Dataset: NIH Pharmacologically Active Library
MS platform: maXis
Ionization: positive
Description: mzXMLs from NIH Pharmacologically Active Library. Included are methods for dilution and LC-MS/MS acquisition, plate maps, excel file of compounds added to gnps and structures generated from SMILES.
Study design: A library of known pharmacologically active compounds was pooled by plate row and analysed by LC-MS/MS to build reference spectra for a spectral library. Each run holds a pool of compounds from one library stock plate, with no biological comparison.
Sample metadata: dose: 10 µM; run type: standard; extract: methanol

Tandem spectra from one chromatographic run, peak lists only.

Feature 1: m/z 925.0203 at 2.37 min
+++, over 50%: 922.009
++, 10 to 50%: 677.977 923.014
+, up to 10%: 321.925 565.962 789.988

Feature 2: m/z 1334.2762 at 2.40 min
+++, over 50%: 413.264
++, 10 to 50%: 160.908 171.002 189.020 301.142 359.247 410.404 414.267 711.251 825.019 998.136
+, up to 10%: 179.229 226.994 357.326 364.251 413.183 415.274 435.168 502.160 594.781 749.697 931.540 943.992 1010.663 1052.506 1115.910 1135.756 1231.461

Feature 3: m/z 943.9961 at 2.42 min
+++, over 50%: 943.988
++, 10 to 50%: 150.971 240.077 269.133 347.919 365.019 381.981 396.489 433.476 442.988 483.003 498.985 555.983 560.799 657.941 678.914 766.146 783.107 829.128 873.278 903.956
+, up to 10%: 123.951 372.856 464.897 466.787 718.050 902.025 902.999

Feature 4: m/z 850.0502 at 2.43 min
+++, over 50%: 807.999
++, 10 to 50%: 133.010 144.031 161.035 221.949 256.968 342.918 448.788 460.987 524.940 551.997 555.871 563.970 600.172 655.976 675.990 685.110 809.000
+, up to 10%: 138.895 155.005 175.987 240.976 276.980 431.944 451.952 664.205 807.313 809.933

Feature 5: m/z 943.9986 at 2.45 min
+++, over 50%: 325.908 386.475 395.990 442.477 444.015 451.484 453.967 480.993 500.074 508.459 542.299 545.534 655.992 664.866 677.991 714.646 727.977 737.751 769.962 788.798 924.095
++, 10 to 50%: 197.844 538.879 624.813 654.148 730.977 904.135 920.360

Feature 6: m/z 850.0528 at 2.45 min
+++, over 50%: 807.998
++, 10 to 50%: 231.236 236.948 320.933 327.768 328.074 329.973 332.886 359.946 406.671 411.946 451.951 562.780 655.969 675.975 732.366 809.013
+, up to 10%: 164.960 237.930 328.962 401.043 441.999 447.961 543.960 564.997 627.692 642.881 790.011

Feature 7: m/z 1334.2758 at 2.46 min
+++, over 50%: 413.266 414.266 415.263
++, 10 to 50%: 193.800 301.149 393.854 395.404 412.997 413.170 413.931 414.203 417.283 431.212 563.215 593.806 636.739 646.419 752.146 871.996 921.967 943.991 952.074 959.692 972.056 979.561 994.618 1110.464 1228.054

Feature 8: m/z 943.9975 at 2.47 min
+++, over 50%: 943.986
++, 10 to 50%: 166.036 374.834 376.964 395.483 413.255 424.473 451.490 474.151 474.814 499.144 510.736 543.964 643.916 676.510 747.655 775.955 789.963 790.050 807.188 866.252 868.755 891.005 901.128 901.962 902.002 922.019 922.794

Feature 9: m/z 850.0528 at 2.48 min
+++, over 50%: 807.997
++, 10 to 50%: 175.987 203.954 276.973 288.005 299.934 304.932 339.935 359.937 443.004 471.943 561.247 563.949 583.992 636.975 655.978 675.993 676.987 695.988 716.030 754.052 770.200 802.840 804.374 808.070 809.002 811.015 815.885

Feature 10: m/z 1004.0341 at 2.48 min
+++, over 50%: 943.984
++, 10 to 50%: 98.975 154.097 226.958 262.268 281.957 297.049 401.438 404.883 437.055 462.950 544.754 553.077 583.785 617.660 756.710 781.731 861.946 944.960 945.263 948.969
+, up to 10%: 517.506 614.730 703.881 947.375

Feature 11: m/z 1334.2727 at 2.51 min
+++, over 50%: 413.267
++, 10 to 50%: 301.137 362.180 371.861 400.872 413.183 414.275 415.264 468.870 675.454 889.059 946.041 1234.788
+, up to 10%: 171.007 248.777 300.852 335.780 409.864 412.851 413.322 413.442 414.195 651.672 677.722 741.459 877.996 978.664 1172.497

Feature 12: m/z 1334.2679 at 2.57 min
+++, over 50%: 413.264 414.273
++, 10 to 50%: 133.985 135.001 239.193 301.143 302.126 303.949 322.021 359.266 390.909 402.300 409.312 413.854 415.289 418.011 454.281 678.784 795.885 848.356 1198.770
+, up to 10%: 177.127 258.956 315.370 433.807 517.949 697.185 1011.232

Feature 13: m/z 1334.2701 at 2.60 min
+++, over 50%: 413.264
++, 10 to 50%: 98.894 120.993 171.007 190.023 259.315 264.782 301.148 302.155 359.062 414.272 414.325 415.289 488.226 642.468 666.756 695.935 797.053 871.979 920.028 943.997 952.916 991.275 1026.721 1174.467 1203.924
+, up to 10%: 301.314 337.097

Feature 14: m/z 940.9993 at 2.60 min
+++, over 50%: 359.213 395.459 404.474 442.481 480.478 480.993 656.665 792.710 901.990 903.035 905.231
++, 10 to 50%: 379.674 413.272 499.145 507.494 562.369 569.699 590.372 724.159 727.655 790.017

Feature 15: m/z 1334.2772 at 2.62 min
+++, over 50%: 413.269 414.275
++, 10 to 50%: 186.797 189.006 301.139 313.337 317.054 345.936 413.353 417.368 560.167 590.778 833.673 915.686 943.991
+, up to 10%: 326.879 376.848 414.377 415.269 416.206 418.353 534.255 742.391 857.657 907.730 914.301 1133.604

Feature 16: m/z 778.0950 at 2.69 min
+++, over 50%: 358.953 437.001 608.798 693.999
++, 10 to 50%: 404.883 414.316 439.088 454.968 466.898 470.958 498.975 533.368 537.776 549.619 562.822 642.740 645.038 694.990 695.699
+, up to 10%: 233.904

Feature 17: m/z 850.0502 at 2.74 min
+++, over 50%: 808.000
++, 10 to 50%: 111.984 134.998 175.998 226.176 234.961 236.951 238.962 247.943 284.073 338.740 432.933 433.836 447.953 451.947 472.954 511.799 543.948 543.981 563.978 592.042 600.639 636.952 655.966 691.406 696.996 809.013 811.026

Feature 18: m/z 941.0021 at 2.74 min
+++, over 50%: 368.453 448.399 451.494 498.507 778.013 789.986
++, 10 to 50%: 355.203 372.806 375.940 386.475 395.483 398.822 454.930 505.805 507.503 562.742 566.952 606.850 617.130 624.723 634.727 677.991 684.802 728.165 745.365 794.701 801.047 902.026

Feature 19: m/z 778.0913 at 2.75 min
+++, over 50%: 693.983
++, 10 to 50%: 133.978 182.976 268.953 270.061 291.906 311.122 350.899 387.998 389.309 399.013 401.075 427.060 455.809 485.868 504.745 512.042 527.738 560.832 561.973 579.971 611.719 628.979 662.072 695.017 769.979
+, up to 10%: 96.022 696.860

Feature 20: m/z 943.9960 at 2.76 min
+++, over 50%: 943.984
++, 10 to 50%: 360.859 368.973 386.455 395.482 441.017 442.485 451.993 452.484 480.478 480.517 498.502 545.943 545.980 556.753 565.971 568.526 637.799 642.730 677.970 713.943 770.962 789.994 802.997 846.901 851.971 902.011 903.040

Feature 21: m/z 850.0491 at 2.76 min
+++, over 50%: 808.000
++, 10 to 50%: 53.014 151.950 151.985 227.930 245.931 256.958 306.986 317.952 319.070 388.987 405.840 413.267 427.809 439.977 461.012 471.971 543.945 543.998 613.635 627.731 655.992 675.962 676.050 695.951 807.787 808.185 808.994

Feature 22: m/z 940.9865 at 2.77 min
+++, over 50%: 279.872 355.815 395.471 424.481 442.472 443.017 453.488 460.739 480.499 498.998 507.489 507.987 508.517 509.905 545.955 678.022 719.021 757.679 775.761 789.987 901.091 902.031 902.119 929.099 940.991
++, 10 to 50%: 522.703 574.894 901.749

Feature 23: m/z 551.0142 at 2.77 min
+++, over 50%: 79.029 115.963 133.972 166.942 167.941 210.969 247.933 301.936 319.924
++, 10 to 50%: 105.098 105.974 118.949 154.998 169.083 197.993 229.922 234.970 249.031 312.929 321.928 324.841 329.973 341.945 348.970 386.831 413.838 442.137 468.697

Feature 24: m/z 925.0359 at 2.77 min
+++, over 50%: 922.009
++, 10 to 50%: 789.986 923.013
+, up to 10%: 321.929 565.964 677.976

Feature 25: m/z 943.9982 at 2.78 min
+++, over 50%: 943.990
++, 10 to 50%: 125.942 135.005 240.997 253.026 304.026 368.973 390.354 393.226 395.989 404.494 405.107 418.935 424.482 443.419 444.879 476.924 480.473 535.714 545.953 565.829 638.735 641.887 827.083 860.287 883.021 923.012 940.936

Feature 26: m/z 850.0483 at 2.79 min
+++, over 50%: 808.000
++, 10 to 50%: 109.967 138.054 171.994 175.985 188.088 190.015 246.922 254.980 288.007 299.934 366.980 403.202 431.943 451.963 452.941 523.968 540.775 543.961 563.969 583.958 645.715 675.984 683.115 693.994 805.114 809.001 809.978

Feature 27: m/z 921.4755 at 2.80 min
+++, over 50%: 677.979 789.990
++, 10 to 50%: 319.929 321.929 341.936 453.950 546.032 565.970 657.974 678.971 790.993
+, up to 10%: 175.986 229.926 238.958 247.936 256.967 318.957 342.914 369.979 431.951 433.947 454.931 525.955 543.958 545.955 563.976 566.958 679.979

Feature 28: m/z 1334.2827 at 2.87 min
+++, over 50%: 413.263
++, 10 to 50%: 376.937 413.199 415.264 651.255 782.700 815.721 922.559 943.994 1056.066
+, up to 10%: 203.196 276.083 403.690 412.685 412.758 413.336 413.923 414.106 414.831 415.463 422.450 808.138 920.535 922.009 943.863 1154.289 1224.618 1310.415

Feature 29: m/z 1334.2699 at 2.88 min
+++, over 50%: 413.263
++, 10 to 50%: 101.077 133.987 135.003 189.012 225.859 240.982 244.943 252.868 285.013 301.141 357.898 384.911 413.328 414.281 415.285 514.246 716.765 826.700
+, up to 10%: 270.771 415.102 415.257 415.804 434.824 810.822 879.706 943.997 1186.125

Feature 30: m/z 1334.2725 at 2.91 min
+++, over 50%: 413.263
++, 10 to 50%: 184.908 226.952 266.189 301.143 301.276 302.895 412.916 414.269 414.430 414.665 415.263 415.297 417.222 629.193 645.609 736.502 751.251 775.511 866.035 873.437 882.311 921.972 922.021 944.982 1074.057 1132.203 1214.796

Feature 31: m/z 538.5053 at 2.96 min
+++, over 50%: 93.017 135.003 150.975 277.938 316.884 330.968 339.946 341.920 370.894 376.461 395.471 416.121 451.980
++, 10 to 50%: 348.981 373.898 388.402 389.933 400.362 412.948 441.983 504.298
+, up to 10%: 200.820

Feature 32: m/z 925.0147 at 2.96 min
+++, over 50%: 922.009
++, 10 to 50%: 677.976 923.011
+, up to 10%: 250.909 321.930 453.950 657.969 789.996 790.989

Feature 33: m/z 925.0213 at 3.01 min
+++, over 50%: 922.008
++, 10 to 50%: 789.989 923.015
+, up to 10%: 321.930 453.951 565.969 677.975 678.974

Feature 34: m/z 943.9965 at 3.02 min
+++, over 50%: 451.494 943.993
++, 10 to 50%: 166.033 174.872 204.836 215.135 271.027 381.867 395.486 425.979 428.934 436.884 442.464 480.517 489.485 498.486 507.898 516.211 592.981 597.069 639.207 665.944 677.958 745.713 764.691 901.916 921.978 941.809

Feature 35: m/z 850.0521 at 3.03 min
+++, over 50%: 807.997
++, 10 to 50%: 158.968 190.902 226.889 228.956 245.925 271.925 282.924 304.932 328.976 357.965 361.922 403.146 406.370 451.958 469.913 537.882 543.953 557.133 563.992 569.495 675.988 684.573 694.004 695.998 807.685 809.002 848.530

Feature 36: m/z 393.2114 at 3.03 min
+++, over 50%: 149.023 150.027 393.206
++, 10 to 50%: 121.026 122.035 185.011 193.067 204.956 220.939 234.955 253.023 254.856 347.188 372.152 385.071 391.235
+, up to 10%: 148.850 253.137 391.696

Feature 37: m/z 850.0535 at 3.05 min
+++, over 50%: 808.001
++, 10 to 50%: 182.989 258.981 276.980 412.936 563.977 568.987 574.006 655.951 675.988 676.980 809.004
+, up to 10%: 299.920 328.965 353.225 411.941 431.964 433.927 436.938 451.950 467.978 523.932 523.964 543.964 615.149 693.996 695.022 809.190

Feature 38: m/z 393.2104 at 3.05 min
+++, over 50%: 149.021
++, 10 to 50%: 56.047 121.024 139.075 150.027 156.971 167.037 191.023 243.152 282.131 309.148 327.163 393.216
+, up to 10%: 274.927

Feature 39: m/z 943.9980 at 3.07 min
+++, over 50%: 943.987
++, 10 to 50%: 231.890 350.131 351.686 378.999 386.463 395.487 414.798 449.053 451.485 465.845 489.480 498.501 498.514 499.015 507.494 564.755 565.971 581.133 590.280 611.930 623.003 627.333 649.088 726.775 733.615 851.931 906.656

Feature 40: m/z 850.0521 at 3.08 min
+++, over 50%: 808.006
++, 10 to 50%: 129.102 133.983 155.966 175.984 230.933 234.961 235.187 236.945 254.968 319.946 355.833 391.948 411.954 543.950 544.967 656.992 675.969 675.992 688.218 697.012 807.589 809.003
+, up to 10%: 245.068 324.928 390.279 583.963 693.977

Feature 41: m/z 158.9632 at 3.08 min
+++, over 50%: 142.067
++, 10 to 50%: 110.942 115.056 116.056 117.059 128.058 130.072 134.059 141.063 143.071 144.081 156.080 156.966 157.086

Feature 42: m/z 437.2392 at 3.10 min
+++, over 50%: 437.242
++, 10 to 50%: 156.986 183.029 192.995 196.129 213.137 302.376 313.207 333.395 340.258 349.234 363.154 376.156 379.386
+, up to 10%: 256.974 350.929

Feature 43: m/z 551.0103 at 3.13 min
+++, over 50%: 95.008 115.958 166.030
++, 10 to 50%: 113.964 117.967 164.986 166.947 168.949 176.942 184.951 227.000 229.923 300.006 303.946 319.935 377.891 413.875 429.961 441.949 453.944 457.132 480.979 495.935 525.943 533.970 542.549 545.946 546.609

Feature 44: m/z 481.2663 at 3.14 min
+++, over 50%: 481.260
++, 10 to 50%: 100.077 150.929 152.031 183.019 190.177 199.089 203.085 210.954 215.880 270.153 270.978 323.874 328.871 331.211 346.910 375.150 414.798 422.135
+, up to 10%: 248.146 248.742 301.774 384.369 395.886 437.226

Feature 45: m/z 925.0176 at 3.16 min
+++, over 50%: 922.010
++, 10 to 50%: 677.978 789.992 923.011
+, up to 10%: 433.943 453.957 565.967 790.996

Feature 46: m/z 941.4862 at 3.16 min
+++, over 50%: 252.884 395.482 424.485 440.014 440.419 489.480 515.217 627.711 735.449 847.295 885.003 902.008
++, 10 to 50%: 260.094 442.493 446.244 496.054 568.849 607.228 665.795 712.780 744.198 759.061 791.024 828.314 898.990 902.120 902.969 939.599

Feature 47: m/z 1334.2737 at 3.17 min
+++, over 50%: 413.269
++, 10 to 50%: 107.962 211.131 254.079 301.151 411.316 413.693 414.266 415.265 416.283 417.385 428.996 444.845 495.935 528.882 611.950 751.742 800.682 841.801 921.985 943.952 976.704 1009.714 1104.099 1104.728 1220.596
+, up to 10%: 413.417 639.751

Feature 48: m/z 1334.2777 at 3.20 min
+++, over 50%: 413.263
++, 10 to 50%: 172.007 301.142 341.235 413.470 414.267 603.731 665.877 668.787 739.774 819.642 826.379 924.651 942.512 943.948 1127.280
+, up to 10%: 374.776 414.413 415.123 415.256 419.302 460.470 639.147 658.477 807.652 813.772 964.717 1179.129

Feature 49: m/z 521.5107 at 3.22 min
+++, over 50%: 229.924 247.933 361.241 397.000 489.815
++, 10 to 50%: 127.010 150.966 174.896 175.956 197.956 212.008 248.909 249.000 327.898 328.918 339.979 342.914 342.940 375.068 386.428 386.983 394.901 396.001 398.465 454.916 455.949 462.971 484.075

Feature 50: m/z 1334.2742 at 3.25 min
+++, over 50%: 301.147 413.266 414.272
++, 10 to 50%: 156.949 189.015 219.049 270.820 301.124 339.231 413.320 415.265 416.283 431.274 657.089 760.877 808.630 849.232 888.358 898.716 912.834 913.579 922.045 924.972 965.917 1046.573 1067.720 1180.052
+, up to 10%: 1093.642

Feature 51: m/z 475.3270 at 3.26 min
+++, over 50%: 475.327
++, 10 to 50%: 457.311
+, up to 10%: 112.849 149.899 160.999 199.058 202.054 219.067 224.995 227.120 232.120 242.926 245.938 251.891 266.989 270.113 281.931 328.872 335.167 335.933 349.037 355.845 414.033 414.851 426.136 431.886 468.336 473.316
